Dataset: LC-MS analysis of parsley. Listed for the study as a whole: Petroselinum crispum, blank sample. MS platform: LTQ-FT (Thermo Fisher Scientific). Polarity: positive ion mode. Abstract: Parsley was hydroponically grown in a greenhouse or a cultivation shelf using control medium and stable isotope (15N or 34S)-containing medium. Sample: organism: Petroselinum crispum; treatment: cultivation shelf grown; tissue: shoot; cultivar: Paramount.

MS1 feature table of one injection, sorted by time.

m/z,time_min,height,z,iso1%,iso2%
967.423,10.03,2.3e5,-,-,-
296.970,10.03,1.8e5,-,-,-
483.905,10.03,1.3e5,-,-,-
563.834,10.03,1.2e5,-,-,-
324.207,10.49,3.5e4,1,24,-
526.758,10.80,1.7e5,-,-,-
442.796,10.80,1.5e5,-,-,-
616.675,10.86,1.4e5,-,-,-
532.714,10.86,1.2e5,-,-,-
382.763,10.93,2.3e5,-,-,-
298.801,10.93,2.2e5,-,-,-
516.687,10.93,1.2e5,-,-,-
432.778,10.93,8.4e4,-,-,-
847.063,10.93,5.2e4,-,-,-
364.790,10.98,9.9e4,-,-,-
348.817,10.98,8.0e4,-,-,-
448.752,11.04,1.3e5,-,-,-
684.663,11.04,1.1e5,-,-,-
442.795,11.15,1.9e5,-,-,-
528.757,11.15,1.2e5,-,-,-
274.873,11.22,1.5e5,-,-,-
966.128,11.28,5.3e4,-,-,-
671.958,11.28,5.0e4,-,-,-
888.529,11.35,1.8e5,-,-,-
296.814,11.35,1.8e5,-,-,-
720.611,11.35,1.5e5,-,-,-
808.541,11.35,8.1e4,-,-,-
952.531,11.40,1.9e5,-,-,-
517.716,11.40,1.7e5,-,-,-
948.560,11.40,1.4e5,-,-,-
358.834,11.45,1.6e5,-,-,-
629.687,11.45,1.2e5,-,-,-
1124.118,11.45,1.0e5,-,-,-
696.678,11.50,2.3e5,-,-,-
700.626,11.50,2.2e5,-,-,-
864.599,11.50,2.2e5,-,-,-
612.719,11.50,1.9e5,-,-,-
786.580,11.50,1.9e5,-,-,-
748.636,11.50,1.8e5,-,-,-
448.740,11.50,1.7e5,-,-,-
